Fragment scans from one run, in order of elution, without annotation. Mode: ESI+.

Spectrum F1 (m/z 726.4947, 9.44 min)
#m/z	Int.
79.057	6
101.068	6
149.131	7
207.139	6
283.252	6
351.217	8
685.407	7
723.527	6
724.004	7
726.499	100

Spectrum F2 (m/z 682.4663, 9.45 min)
#m/z	Int.
108.082	19
267.174	8
368.275	10
401.228	41
432.280	9
560.142	10
625.386	17
679.482	11
680.433	11
682.464	100

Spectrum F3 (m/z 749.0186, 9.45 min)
#m/z	Int.
436.390	17
516.827	13
745.414	14
745.502	41
745.838	46
746.167	27
746.517	44
746.604	13
747.493	15
749.013	100

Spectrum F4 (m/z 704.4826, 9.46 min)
#m/z	Int.
174.118	6
199.099	6
225.106	6
283.271	13
309.172	7
701.501	14
702.002	13
702.510	11
702.816	6
704.486	100

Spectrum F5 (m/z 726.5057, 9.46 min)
#m/z	Int.
125.083	7
283.263	18
430.277	7
550.385	7
685.451	9
685.970	7
686.446	7
723.567	8
724.524	13
726.496	100

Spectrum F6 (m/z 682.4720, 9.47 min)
#m/z	Int.
99.075	8
166.135	7
213.125	9
239.118	7
267.164	7
401.226	8
402.233	12
679.596	8
680.506	15
682.471	100

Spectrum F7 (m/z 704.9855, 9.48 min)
#m/z	Int.
188.103	10
190.906	10
199.116	11
261.833	10
283.260	15
445.289	10
689.357	10
701.480	11
701.526	10
704.987	100

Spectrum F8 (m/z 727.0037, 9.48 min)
#m/z	Int.
87.047	8
219.151	7
284.266	7
425.187	7
461.373	7
720.534	7
724.561	7
724.600	7
725.503	13
727.001	100

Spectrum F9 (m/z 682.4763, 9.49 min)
#m/z	Int.
186.131	5
283.258	7
332.406	6
401.231	18
478.218	7
645.435	6
679.456	6
679.992	7
680.497	11
682.470	100

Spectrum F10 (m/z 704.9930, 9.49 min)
#m/z	Int.
139.012	14
190.902	26
217.094	13
283.261	21
344.895	12
701.476	16
701.843	13
702.012	17
702.499	13
704.989	100

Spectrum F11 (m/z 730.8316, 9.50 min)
#m/z	Int.
101.095	12
115.071	15
200.101	12
302.952	12
453.346	18
471.289	14
727.004	100
727.510	28
728.009	16
730.830	27

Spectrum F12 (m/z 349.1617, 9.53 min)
#m/z	Int.
117.959	81
160.039	81
163.073	95
171.119	49
186.904	100
216.094	89
265.969	62
292.122	49
297.204	65
347.186	43

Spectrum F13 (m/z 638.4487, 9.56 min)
#m/z	Int.
117.952	6
185.082	5
228.141	5
310.315	5
383.290	6
525.358	6
635.432	6
635.501	11
636.473	7
638.448	100

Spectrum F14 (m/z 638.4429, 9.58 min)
#m/z	Int.
133.086	8
183.099	6
187.062	5
307.160	9
329.320	6
634.921	5
635.180	11
635.512	8
636.465	7
638.448	100

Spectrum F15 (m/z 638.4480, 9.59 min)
#m/z	Int.
203.064	5
282.289	5
283.122	6
283.271	8
284.269	5
339.300	5
465.396	9
569.395	5
579.387	5
638.448	100

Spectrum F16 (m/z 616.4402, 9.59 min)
#m/z	Int.
243.942	42
245.934	30
285.954	30
287.949	28
351.960	27
413.979	44
455.992	27
477.988	28
540.008	100
558.013	34

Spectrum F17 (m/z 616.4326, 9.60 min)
#m/z	Int.
245.937	90
247.929	47
274.936	34
289.945	44
311.947	39
331.954	36
393.970	53
540.005	46
558.019	43
616.439	100

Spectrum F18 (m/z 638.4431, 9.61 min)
#m/z	Int.
108.085	4
238.184	4
269.140	5
284.271	5
317.170	6
317.840	4
397.284	4
419.167	4
634.955	6
638.447	100

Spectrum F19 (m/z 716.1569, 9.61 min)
#m/z	Int.
215.154	16
259.147	16
323.146	20
398.243	20
505.333	20
671.443	17
688.881	16
713.534	26
714.541	22
716.149	100

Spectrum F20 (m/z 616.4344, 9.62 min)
#m/z	Int.
186.964	17
331.954	28
393.965	26
413.976	15
455.981	22
475.989	21
540.006	42
558.013	18
614.447	15
616.437	100

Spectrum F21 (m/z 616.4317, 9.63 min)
#m/z	Int.
245.936	30
247.931	18
289.945	26
309.952	15
413.976	15
415.980	16
477.985	14
539.998	23
558.014	15
616.434	100

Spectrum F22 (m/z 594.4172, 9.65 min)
#m/z	Int.
106.039	9
223.058	9
246.866	8
283.260	10
310.309	12
425.046	7
591.498	12
592.447	12
592.900	10
594.416	100

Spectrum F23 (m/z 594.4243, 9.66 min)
#m/z	Int.
170.123	6
235.130	6
261.147	6
310.323	8
409.150	7
559.410	6
569.045	8
591.394	8
592.521	10
594.419	100

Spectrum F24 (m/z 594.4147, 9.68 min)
#m/z	Int.
90.062	11
123.074	14
255.168	13
310.308	12
350.890	20
536.234	13
550.235	12
571.999	12
591.441	16
594.417	100

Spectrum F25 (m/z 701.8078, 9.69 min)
#m/z	Int.
175.133	24
271.117	16
290.853	15
331.221	17
366.011	19
431.313	17
698.517	16
699.508	38
699.578	27
701.813	100

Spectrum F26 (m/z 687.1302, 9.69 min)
#m/z	Int.
217.105	12
300.975	12
517.336	13
640.920	16
662.551	13
684.560	17
685.427	49
685.509	22
685.562	17
687.135	100

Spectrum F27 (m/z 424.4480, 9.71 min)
#m/z	Int.
81.068	10
90.976	8
113.072	7
173.077	8
197.062	7
221.889	7
364.186	7
365.201	8
422.246	7
424.450	100

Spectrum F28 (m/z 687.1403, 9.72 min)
#m/z	Int.
187.133	12
267.128	18
403.247	12
683.480	20
683.539	21
683.594	13
684.526	12
685.437	42
685.525	22
687.133	100

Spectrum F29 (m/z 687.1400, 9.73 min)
#m/z	Int.
137.106	16
190.903	12
310.906	11
397.949	16
402.210	10
403.250	11
647.212	12
685.425	17
685.570	15
687.141	100

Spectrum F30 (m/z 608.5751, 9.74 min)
#m/z	Int.
89.059	9
282.275	100
283.265	10
352.338	18
581.546	9
590.551	23
592.581	14
605.424	10
605.464	14
608.576	52

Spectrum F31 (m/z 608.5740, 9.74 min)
#m/z	Int.
282.281	100
283.281	33
353.318	8
353.332	8
580.571	23
590.561	16
591.576	9
592.569	8
605.421	13
608.576	33

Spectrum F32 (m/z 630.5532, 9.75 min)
#m/z	Int.
181.085	6
282.267	5
283.261	5
320.915	5
333.200	6
383.163	4
396.362	8
612.530	5
627.920	5
630.552	100

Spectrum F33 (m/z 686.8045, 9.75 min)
#m/z	Int.
195.804	11
279.120	10
390.306	14
391.310	10
403.242	10
473.188	10
672.343	10
683.560	10
684.551	14
686.805	100

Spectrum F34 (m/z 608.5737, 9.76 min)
#m/z	Int.
282.280	100
283.280	19
352.330	27
353.333	10
580.573	27
590.563	23
591.568	10
605.436	10
606.586	14
608.571	76

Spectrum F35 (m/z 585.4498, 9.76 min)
#m/z	Int.
80.949	9
84.044	5
121.098	6
145.015	5
243.956	6
326.941	7
365.175	5
400.184	6
571.303	5
585.448	100

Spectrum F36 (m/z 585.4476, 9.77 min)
#m/z	Int.
188.109	2
190.900	3
191.075	2
217.101	2
415.884	2
582.277	4
583.389	2
583.448	2
583.887	3
585.450	100

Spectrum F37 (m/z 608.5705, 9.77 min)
#m/z	Int.
282.279	100
283.284	13
352.331	37
353.328	10
580.575	18
582.594	7
590.565	29
591.560	9
605.439	9
608.574	44

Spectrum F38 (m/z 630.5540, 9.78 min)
#m/z	Int.
130.100	6
184.002	5
391.285	5
393.216	5
435.245	5
450.978	4
461.042	7
556.499	5
614.553	5
630.552	100

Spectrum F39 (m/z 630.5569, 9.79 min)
#m/z	Int.
156.988	4
178.906	4
345.214	7
396.365	4
627.185	6
627.549	10
628.016	6
628.496	5
628.535	6
630.554	100

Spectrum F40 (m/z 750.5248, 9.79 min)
#m/z	Int.
82.946	43
187.109	54
198.125	52
312.301	44
354.150	41
416.780	40
469.287	44
585.452	100
668.050	51
746.719	46

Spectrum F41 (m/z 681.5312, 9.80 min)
#m/z	Int.
101.099	8
117.091	14
205.088	9
302.207	8
355.997	8
438.277	9
438.805	10
458.814	9
496.323	10
681.531	100

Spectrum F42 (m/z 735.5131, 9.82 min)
#m/z	Int.
173.077	94
196.139	30
235.164	34
273.201	30
325.014	36
677.354	36
700.804	30
706.996	40
733.506	100
734.010	37

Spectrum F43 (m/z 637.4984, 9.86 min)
#m/z	Int.
113.055	7
133.089	7
156.993	7
225.267	7
227.125	8
261.034	7
432.104	9
597.009	8
633.401	8
637.505	100

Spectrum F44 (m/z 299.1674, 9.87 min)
#m/z	Int.
143.002	67
149.120	55
158.019	76
160.968	88
212.069	67
241.128	100
253.178	94
273.299	58
275.898	55
283.172	64

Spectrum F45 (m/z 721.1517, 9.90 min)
#m/z	Int.
148.932	13
267.180	15
435.276	14
460.299	17
508.859	16
679.459	14
718.498	43
718.999	19
719.038	20
721.157	100

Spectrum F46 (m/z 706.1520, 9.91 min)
#m/z	Int.
177.106	8
235.129	7
311.126	8
391.244	9
640.512	9
661.875	11
698.832	8
703.450	11
703.493	14
706.149	100

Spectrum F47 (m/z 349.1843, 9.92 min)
#m/z	Int.
107.066	6
126.060	5
216.922	4
235.137	5
253.268	5
279.156	4
306.973	4
347.177	11
347.208	4
349.185	100

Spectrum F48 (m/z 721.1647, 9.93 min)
#m/z	Int.
237.159	9
273.194	13
489.834	12
562.830	9
607.400	10
718.507	53
718.628	11
719.000	29
719.503	50
721.155	100

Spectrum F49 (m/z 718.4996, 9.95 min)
#m/z	Int.
301.188	19
309.165	31
389.246	22
546.735	20
551.341	26
605.419	22
715.569	37
715.604	40
715.818	33
718.493	100

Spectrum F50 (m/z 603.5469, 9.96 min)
#m/z	Int.
99.120	10
207.102	9
209.078	11
283.042	9
556.949	9
600.492	9
601.428	27
601.466	14
601.930	17
603.543	100

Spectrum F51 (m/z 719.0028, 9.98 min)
#m/z	Int.
173.083	22
233.956	18
311.297	18
439.200	23
495.260	20
551.341	25
663.460	27
715.560	21
716.532	42
719.004	100

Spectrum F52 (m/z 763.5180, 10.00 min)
#m/z	Int.
101.070	100
175.136	19
214.144	9
597.275	11
670.460	9
706.125	11
707.157	16
759.584	9
761.056	10
761.548	10

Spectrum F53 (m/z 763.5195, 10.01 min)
#m/z	Int.
101.070	100
219.141	5
705.754	5
706.156	13
706.480	5
706.818	9
736.153	5
761.060	7
761.555	5
763.526	5

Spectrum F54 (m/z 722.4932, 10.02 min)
#m/z	Int.
439.206	8
495.270	8
551.330	6
607.387	6
663.453	22
664.461	8
685.435	100
686.439	30
719.007	7
720.823	12

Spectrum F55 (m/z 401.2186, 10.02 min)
#m/z	Int.
133.975	10
246.022	6
352.684	16
353.680	8
360.183	9
373.961	7
390.210	8
397.302	6
399.267	19
399.308	100

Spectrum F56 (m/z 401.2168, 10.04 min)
#m/z	Int.
192.148	6
251.047	6
255.932	5
297.139	6
324.652	6
352.676	23
353.180	11
353.675	5
353.691	6
399.308	100

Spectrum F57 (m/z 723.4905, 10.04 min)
#m/z	Int.
439.203	5
495.264	6
551.333	5
607.394	8
663.453	11
664.457	5
685.436	100
686.439	31
720.821	4
721.157	6

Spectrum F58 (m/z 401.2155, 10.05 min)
#m/z	Int.
83.049	5
230.068	6
297.143	6
331.018	5
352.669	14
353.181	8
353.676	11
354.677	5
368.996	6
399.309	100

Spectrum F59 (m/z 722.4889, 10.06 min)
#m/z	Int.
551.333	7
607.395	6
608.391	4
663.456	19
664.452	8
685.436	100
686.441	25
719.008	4
719.508	6
720.818	6

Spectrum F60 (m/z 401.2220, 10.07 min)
#m/z	Int.
117.959	8
173.082	6
199.992	6
262.063	6
278.084	8
352.677	15
353.672	7
377.999	5
389.723	8
399.309	100

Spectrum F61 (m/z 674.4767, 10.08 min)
#m/z	Int.
212.238	8
253.125	8
379.179	7
389.781	6
391.316	8
440.209	7
473.251	8
671.583	6
672.515	15
674.478	100

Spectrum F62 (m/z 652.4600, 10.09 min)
#m/z	Int.
229.096	9
253.104	9
274.924	16
349.014	10
364.067	12
450.952	11
484.978	9
509.339	10
649.431	9
652.469	100

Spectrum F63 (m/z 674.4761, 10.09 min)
#m/z	Int.
213.163	10
311.288	15
361.236	27
498.831	13
604.575	13
653.456	9
671.599	12
671.929	10
672.450	10
674.479	100

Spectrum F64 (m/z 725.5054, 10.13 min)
#m/z	Int.
551.334	4
607.386	5
663.443	5
685.437	100
686.437	37
687.441	9
721.160	4
723.559	4
723.802	4
725.504	10

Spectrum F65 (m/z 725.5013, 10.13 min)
#m/z	Int.
307.133	6
387.240	5
495.272	8
663.457	14
670.747	5
685.438	100
686.437	47
687.459	7
723.705	5
725.502	27

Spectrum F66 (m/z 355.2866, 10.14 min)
#m/z	Int.
120.988	47
125.017	49
181.976	61
209.083	53
244.995	47
267.159	43
284.122	49
353.201	100
353.266	96
353.349	57

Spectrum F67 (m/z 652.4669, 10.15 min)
#m/z	Int.
142.972	11
198.076	14
217.113	11
219.080	12
267.118	14
397.299	14
609.182	10
636.597	10
649.454	29
652.463	100

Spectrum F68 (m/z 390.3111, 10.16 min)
#m/z	Int.
174.056	5
254.971	5
283.061	6
309.951	5
331.122	5
349.257	5
357.208	4
386.022	7
388.236	4
390.309	100

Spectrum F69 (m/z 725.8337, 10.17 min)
#m/z	Int.
195.801	9
311.211	8
394.157	8
471.342	8
584.937	9
664.454	9
685.434	100
686.439	38
723.663	9
725.833	41

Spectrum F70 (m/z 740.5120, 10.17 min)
#m/z	Int.
173.076	12
301.094	8
603.523	8
653.456	8
737.030	19
737.577	9
738.531	9
738.562	9
738.842	10
740.505	100

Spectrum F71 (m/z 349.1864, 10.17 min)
#m/z	Int.
89.057	5
107.070	6
176.116	4
239.128	5
253.107	6
280.998	4
282.039	4
294.156	4
347.195	5
349.183	100

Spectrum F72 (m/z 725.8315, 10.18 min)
#m/z	Int.
316.238	10
596.391	10
685.344	11
685.435	98
686.443	59
687.443	10
723.374	12
723.485	25
723.967	14
725.827	100

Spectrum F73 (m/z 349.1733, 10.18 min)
#m/z	Int.
162.998	72
183.998	77
207.138	55
237.110	80
246.131	77
255.978	57
282.896	100
283.119	65
318.150	72
331.165	55

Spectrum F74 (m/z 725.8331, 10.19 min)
#m/z	Int.
117.075	8
436.028	8
685.442	66
686.439	30
687.441	11
722.961	8
723.397	11
723.516	9
724.019	9
725.829	100

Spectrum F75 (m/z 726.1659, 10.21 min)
#m/z	Int.
204.997	14
217.109	13
496.834	14
685.437	100
686.437	55
687.453	25
723.300	22
723.498	20
724.026	16
726.168	97

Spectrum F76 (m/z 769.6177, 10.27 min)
#m/z	Int.
178.906	7
182.122	8
194.995	7
283.266	9
289.183	10
348.298	8
435.012	8
447.303	9
627.406	8
769.620	100

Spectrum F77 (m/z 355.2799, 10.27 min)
#m/z	Int.
95.048	6
155.118	5
173.080	4
203.063	6
267.066	6
279.129	4
339.215	4
353.251	7
353.345	16
355.281	100

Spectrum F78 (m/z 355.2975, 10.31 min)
#m/z	Int.
103.078	32
132.984	26
185.051	42
190.890	30
238.137	36
255.086	42
313.172	63
353.148	32
353.199	29
353.349	100

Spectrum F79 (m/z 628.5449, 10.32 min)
#m/z	Int.
225.112	9
307.124	9
310.308	9
384.694	9
507.286	9
559.524	11
587.996	9
621.404	9
625.311	14
628.538	100

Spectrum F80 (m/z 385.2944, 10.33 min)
#m/z	Int.
80.949	5
117.958	5
160.025	4
200.031	6
238.907	5
265.146	6
317.173	12
338.339	6
383.223	6
385.293	100

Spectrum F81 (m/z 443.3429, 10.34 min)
#m/z	Int.
80.946	27
107.038	27
173.079	26
224.088	35
251.123	34
255.096	45
259.171	57
377.175	27
385.179	31
441.314	100

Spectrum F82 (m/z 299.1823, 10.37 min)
#m/z	Int.
81.070	5
125.055	7
135.009	5
164.094	6
175.002	5
230.959	7
252.876	5
253.178	10
255.209	8
299.183	100

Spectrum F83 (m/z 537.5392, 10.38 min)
#m/z	Int.
117.958	7
195.094	8
222.204	8
237.108	7
281.298	10
282.280	100
283.281	23
299.306	31
489.798	8
537.533	62

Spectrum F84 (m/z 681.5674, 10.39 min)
#m/z	Int.
178.009	11
216.924	11
254.955	11
300.022	9
495.329	9
529.870	8
542.909	8
678.477	11
679.559	11
681.565	100

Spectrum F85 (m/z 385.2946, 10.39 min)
#m/z	Int.
123.056	8
129.983	9
229.145	10
323.296	11
325.166	7
325.322	8
367.132	8
383.252	9
383.307	13
385.292	100

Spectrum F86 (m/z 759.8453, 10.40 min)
#m/z	Int.
173.076	15
206.139	12
261.147	12
441.175	12
481.669	15
681.000	13
723.496	12
742.382	14
757.609	59
759.851	100

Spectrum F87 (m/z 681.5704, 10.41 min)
#m/z	Int.
106.959	6
217.102	9
239.080	7
289.045	6
364.997	6
371.167	6
439.228	6
677.766	6
678.434	8
681.564	100

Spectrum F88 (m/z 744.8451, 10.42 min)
#m/z	Int.
184.890	50
233.024	66
409.776	56
438.284	72
591.392	53
741.558	55
741.596	55
741.679	61
742.514	78
742.568	100

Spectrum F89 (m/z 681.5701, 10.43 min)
#m/z	Int.
173.093	7
243.945	5
260.927	6
287.016	6
383.208	6
514.018	8
563.310	6
646.622	7
679.461	8
681.565	100

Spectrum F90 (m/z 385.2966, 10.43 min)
#m/z	Int.
80.949	13
112.011	9
139.065	11
253.098	12
316.985	10
326.137	11
383.175	13
383.273	16
383.313	12
385.291	100

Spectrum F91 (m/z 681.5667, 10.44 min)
#m/z	Int.
207.134	5
256.905	5
345.003	5
447.351	6
513.041	5
539.355	5
641.380	4
679.358	9
679.475	5
681.562	100

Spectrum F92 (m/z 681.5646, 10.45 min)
#m/z	Int.
226.947	5
269.044	6
309.988	6
457.186	5
479.070	5
612.838	4
616.472	7
678.478	7
679.433	5
681.559	100

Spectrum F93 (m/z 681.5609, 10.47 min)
#m/z	Int.
120.987	5
150.932	5
226.955	5
325.147	5
468.353	5
611.408	6
627.696	5
679.320	5
679.563	5
681.567	100

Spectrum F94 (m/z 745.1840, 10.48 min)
#m/z	Int.
322.211	5
435.020	5
532.032	5
583.917	5
680.537	5
680.701	6
741.357	6
743.533	7
743.579	8
745.180	100

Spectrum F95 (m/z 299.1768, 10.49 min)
#m/z	Int.
159.118	5
185.078	6
230.001	6
239.238	6
253.180	18
254.127	4
254.178	8
274.097	6
297.255	6
299.181	100

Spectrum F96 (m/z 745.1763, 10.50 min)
#m/z	Int.
249.149	11
391.311	11
493.092	11
704.986	13
741.495	20
742.554	20
743.204	11
743.387	12
743.634	21
745.174	100
